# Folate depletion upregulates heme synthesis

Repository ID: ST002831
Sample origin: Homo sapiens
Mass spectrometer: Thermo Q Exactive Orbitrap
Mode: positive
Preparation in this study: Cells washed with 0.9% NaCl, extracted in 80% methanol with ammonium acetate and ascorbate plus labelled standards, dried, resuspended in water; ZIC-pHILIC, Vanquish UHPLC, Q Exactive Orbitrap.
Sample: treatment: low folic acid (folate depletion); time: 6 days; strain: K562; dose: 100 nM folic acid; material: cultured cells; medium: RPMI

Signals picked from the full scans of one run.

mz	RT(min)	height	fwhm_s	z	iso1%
97.029	8.53	6.2e5	11	-	-
285.047	8.53	5.4e5	13	-	-
218.066	8.53	5.3e5	15	-	-
292.103	8.53	5.1e5	19	-	-
177.044	8.53	5.0e5	13	-	-
393.051	8.53	4.6e5	11	-	-
144.066	8.53	4.6e5	13	-	-
391.054	8.53	4.3e5	11	-	-
192.051	8.53	4.0e5	9	-	-
442.060	8.53	3.9e5	11	-	-
236.077	8.53	3.3e5	13	-	-
183.077	8.53	3.2e5	32	-	-
230.077	8.53	2.8e5	11	-	-
109.029	8.53	2.8e5	9	-	-
164.034	8.53	2.6e5	15	-	-
283.050	8.53	2.6e5	9	-	-
294.082	8.53	2.6e5	15	-	-
395.047	8.53	2.5e5	9	-	-
291.071	8.53	2.5e5	15	-	-
154.014	8.53	2.3e5	15	-	-
239.066	8.53	2.2e5	26	-	-
139.039	8.53	2.1e5	11	-	-
162.040	8.53	2.1e5	9	-	-
185.045	8.53	1.9e5	15	-	-
181.038	8.53	1.9e5	9	-	-
202.035	8.53	1.9e5	9	-	-
273.061	8.53	1.8e5	13	-	-
156.984	8.53	1.7e5	13	-	-
80.948	8.53	1.7e5	9	-	-
304.066	8.53	1.5e5	15	-	-
171.029	8.53	1.4e5	24	-	-
112.039	8.53	1.3e5	9	-	-
230.066	8.56	1.1e6	15	-	-
383.116	8.56	9.7e5	11	-	-
162.076	8.56	8.6e5	13	-	-
357.114	8.56	6.9e5	11	-	-
244.079	8.56	6.9e5	11	-	-
302.071	8.56	6.3e5	9	-	-
341.124	8.56	6.2e5	9	-	-
297.069	8.56	6.1e5	13	-	-
145.025	8.56	4.2e5	9	-	-
162.051	8.56	4.2e5	9	-	-
257.077	8.56	4.1e5	15	-	-
216.581	8.56	3.7e5	13	-	-
265.139	8.56	3.7e5	13	-	-
268.045	8.56	3.6e5	24	-	-
333.093	8.56	3.3e5	32	-	-
213.088	8.56	3.2e5	15	-	-
184.024	8.56	2.8e5	11	-	-
165.087	8.56	2.7e5	15	-	-
301.075	8.56	2.3e5	11	-	-
339.140	8.56	2.3e5	13	-	-
362.071	8.56	2.2e5	15	-	-
167.007	8.56	2.0e5	9	-	-
115.958	8.56	1.8e5	13	-	-
271.045	8.56	1.5e5	9	-	-
295.114	8.56	1.3e5	19	-	-
181.022	8.56	1.2e5	11	-	-
174.998	8.56	1.0e5	9	-	-
432.155	8.60	8.9e5	15	-	-
401.215	8.60	7.9e5	17	1	17
228.050	8.60	7.0e5	17	-	-
191.103	8.60	5.9e5	11	-	-
347.076	8.60	5.3e5	11	-	-
194.103	8.60	4.2e5	41	-	-
219.027	8.60	3.6e5	11	-	-
286.103	8.60	3.3e5	11	-	-
268.103	8.60	3.0e5	11	-	-
352.117	8.60	2.9e5	9	-	-
386.146	8.60	2.9e5	9	-	-
317.182	8.60	2.7e5	11	-	-
89.107	8.60	2.7e5	24	-	-
207.061	8.60	2.6e5	11	-	-
279.048	8.60	2.5e5	15	-	-
289.103	8.60	1.9e5	45	-	-
346.077	8.60	1.9e5	28	-	-
148.097	8.60	1.8e5	9	-	-
390.105	8.60	1.7e5	9	-	-
273.108	8.60	1.5e5	13	-	-
296.040	8.60	1.3e5	9	-	-
229.079	8.63	1.2e6	13	-	-
234.077	8.63	1.0e6	11	-	-
332.147	8.63	9.0e5	13	-	-
375.199	8.63	7.7e5	15	-	-
391.102	8.63	4.9e5	11	-	-
402.094	8.63	4.8e5	13	-	-
328.114	8.63	3.5e5	13	-	-
366.133	8.63	3.2e5	13	-	-
332.095	8.63	2.8e5	13	-	-
245.054	8.63	2.5e5	9	-	-
339.264	8.63	2.2e5	9	-	-
315.174	8.63	1.9e5	15	-	-
106.086	8.63	1.5e5	13	-	-
416.226	8.63	1.4e5	13	-	-
179.107	8.63	1.1e5	9	-	-
155.107	8.63	1.1e5	9	-	-
88.076	8.63	1.1e5	9	-	-
159.117	8.63	9.9e4	11	-	-
129.139	8.67	6.9e5	24	-	-
72.081	8.67	3.9e5	26	-	-
